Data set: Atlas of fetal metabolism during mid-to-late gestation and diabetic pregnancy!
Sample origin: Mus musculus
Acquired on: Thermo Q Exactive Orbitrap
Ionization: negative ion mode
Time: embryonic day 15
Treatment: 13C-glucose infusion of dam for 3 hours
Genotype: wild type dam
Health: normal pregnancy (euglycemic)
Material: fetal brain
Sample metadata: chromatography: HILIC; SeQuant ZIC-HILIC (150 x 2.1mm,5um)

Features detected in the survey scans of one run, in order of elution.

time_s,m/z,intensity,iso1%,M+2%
888,398.822,7.5e4,-,-
888,182.898,4.5e4,-,-
888,209.892,2.6e4,-,-
888,420.804,1.4e4,-,-
891,182.930,4.3e4,-,-
891,268.070,2.5e4,-,-
891,198.907,1.6e4,-,-
891,142.961,1.5e4,-,-
898,183.028,6.0e4,-,-
898,95.003,1.3e4,-,-
898,94.976,1.2e4,-,-
902,250.035,7.6e4,-,-
902,430.871,1.6e4,-,-
909,235.952,5.9e4,-,-
909,313.929,1.3e4,-,-
912,182.955,7.5e4,-,-
919,94.969,1.8e4,-,-
919,152.969,1.3e4,-,-
923,182.987,7.2e4,-,-
927,206.045,7.9e4,-,-
927,183.030,3.5e4,-,-
930,140.964,9.8e4,-,-
930,150.936,1.2e4,-,-
934,158.974,2.3e4,-,-
937,407.900,2.9e4,-,-
937,182.997,2.5e4,-,-
937,350.893,1.2e4,-,-
940,215.046,1.6e4,-,-
940,172.975,1.2e4,-,-
944,94.968,1.6e4,-,-
947,392.861,3.8e4,-,-
947,234.931,1.4e4,-,-
947,290.015,1.2e4,-,-
947,436.824,1.2e4,-,-
954,251.946,2.7e4,-,-
954,79.955,1.3e4,-,-
954,372.913,1.3e4,-,-
958,232.936,1.3e4,-,-
961,185.026,2.0e4,-,-
961,315.884,1.9e4,-,-
965,182.955,6.7e4,-,-
965,132.983,1.5e4,-,-
965,272.915,1.2e4,-,-
968,406.900,1.3e5,-,-
968,148.960,1.9e4,-,-
968,188.953,1.4e4,-,-
968,214.932,1.4e4,-,-
968,330.912,1.2e4,-,-
971,329.923,3.2e4,-,-
975,414.843,2.9e4,25,-
975,94.969,1.8e4,-,-
975,172.916,1.5e4,-,-
975,94.982,1.3e4,-,-
982,328.923,2.1e5,-,-
982,184.984,1.2e4,-,-
989,276.925,1.7e4,-,-
996,314.884,9.5e4,-,-
996,372.874,2.1e4,-,-
999,288.894,2.2e4,-,-
999,152.982,1.6e4,-,-
999,198.948,1.6e4,-,-
1003,182.987,7.8e4,-,-
1003,212.949,1.5e4,-,-
1003,370.851,1.2e4,-,-
1003,328.886,1.2e4,-,-
1006,182.937,6.5e4,-,-
1006,154.970,2.7e4,-,-
1006,252.943,2.2e4,-,-
1009,106.039,1.6e4,-,-
1013,330.920,2.0e4,-,-
1013,118.007,1.6e4,-,-
1013,288.069,1.3e4,-,-
1013,305.993,1.2e4,-,-
1016,156.941,1.4e5,-,-
1016,154.958,5.5e4,-,-
1016,354.902,1.3e4,-,-
1016,256.915,1.3e4,-,-
1016,388.852,1.3e4,-,-
1020,232.948,1.8e4,-,-
1020,173.968,1.4e4,-,-
1020,184.936,1.3e4,-,-
1023,336.866,3.3e4,-,-
1023,292.915,1.6e4,-,-
1023,270.892,1.4e4,-,-
1026,172.969,2.3e5,-,-
1026,280.904,2.1e4,-,-
1026,299.862,1.2e4,-,-
1026,316.043,1.2e4,-,-
1030,182.993,4.2e4,-,-
1030,156.907,3.3e4,-,-
1030,256.889,1.3e4,-,-
1030,95.003,1.1e4,-,-
1033,182.937,6.8e4,-,-
1033,354.877,6.5e4,-,-
1033,160.908,1.4e4,-,-
1033,158.907,1.2e4,-,-
1037,182.979,2.5e4,-,-
1040,254.918,1.5e5,-,-
1044,194.951,1.1e5,-,-
1044,255.917,1.8e4,-,-
1047,254.930,1.5e4,-,-
1047,194.963,1.3e4,-,-
1051,294.910,4.7e4,-,-
1051,290.028,3.9e4,-,-
1051,184.933,2.4e4,-,-
1051,138.981,1.3e4,-,-
1051,247.929,1.2e4,-,-
1055,180.956,8.0e4,-,-
1055,320.889,1.3e4,-,-
1058,376.859,4.4e4,-,-
1058,206.936,1.4e4,-,-
1058,258.947,1.2e4,-,-
1061,234.943,5.0e4,-,-
1061,520.807,1.5e4,-,-
1065,246.929,9.8e4,-,-
1065,183.027,5.3e4,-,-
1065,306.896,3.1e4,-,-
1065,288.885,2.6e4,-,-
1065,184.989,2.6e4,-,-
1065,272.017,2.5e4,-,-
1065,276.900,2.4e4,-,-
1065,355.877,1.4e4,-,-
1065,332.872,1.3e4,-,-
1065,296.881,1.3e4,-,-
1065,181.957,1.3e4,-,-
1069,222.914,1.1e5,-,-
1069,312.010,5.7e4,-,-
1069,182.899,3.3e4,-,-
1069,316.891,2.4e4,-,-
1069,460.841,2.1e4,-,-
1069,342.871,2.0e4,-,-
1069,94.969,1.7e4,-,-
1069,189.957,1.7e4,-,-
1069,248.926,1.6e4,-,-
1069,323.873,1.6e4,-,-
1069,300.903,1.5e4,-,-
1069,382.863,1.5e4,-,-
1069,299.886,1.4e4,-,-
1072,224.914,4.7e4,-,-
1072,262.907,4.4e4,-,-
1072,300.915,3.8e4,-,-
1072,146.964,3.0e4,-,-
1072,482.824,1.9e4,-,-
1072,260.922,1.9e4,-,-
1075,328.877,6.9e4,-,-
1075,312.900,5.4e4,-,-
1075,377.981,4.2e4,-,-
1075,264.907,3.1e4,-,-
1075,352.892,3.0e4,-,-
1075,448.835,2.7e4,-,-
1075,426.853,2.6e4,-,-
1075,335.881,2.2e4,-,-
1075,330.879,2.1e4,-,-
1075,417.973,1.7e4,-,-
1075,247.910,1.5e4,-,-
1075,355.999,1.3e4,-,-
1079,266.928,1.1e5,-,-
1079,394.848,5.3e4,-,-
1079,370.871,3.9e4,-,-
1079,250.919,3.9e4,-,-
1079,306.920,3.9e4,-,-
1079,434.840,3.8e4,-,-
1079,318.887,3.3e4,-,-
1079,418.864,3.1e4,-,-
1079,371.869,2.8e4,-,-
1079,388.863,2.5e4,-,-
1079,378.871,2.4e4,-,-
1079,283.905,2.4e4,-,-
1079,258.908,2.3e4,-,-
1079,421.848,2.2e4,-,-
1079,368.867,1.9e4,-,-
1079,454.838,1.8e4,-,-
1079,532.817,1.7e4,-,-
1079,304.900,1.6e4,-,-
1079,474.830,1.5e4,-,-
1082,120.971,1.9e5,-,-
1082,372.891,7.9e4,-,-
1082,397.857,6.5e4,-,-
1082,344.875,6.2e4,-,-
1082,303.901,6.2e4,-,-
1082,291.894,5.9e4,-,-
1082,332.899,5.7e4,-,-
1082,336.887,5.4e4,-,-
1082,311.890,4.5e4,-,-
1082,417.854,4.5e4,-,-
1082,384.874,4.1e4,-,-
1082,320.901,2.5e4,-,-
1082,424.851,2.4e4,-,-
1082,239.928,2.2e4,-,-
1082,292.908,2.0e4,-,-
1082,589.909,1.4e4,-,-
1082,524.828,1.4e4,-,-
1082,483.944,1.3e4,-,-
1086,438.863,6.6e4,-,-
1086,364.871,6.6e4,-,-
1086,356.883,6.5e4,-,-
1086,450.839,6.1e4,-,-
1086,373.883,5.9e4,-,-
1086,495.832,5.4e4,-,-
1086,409.865,5.2e4,-,-
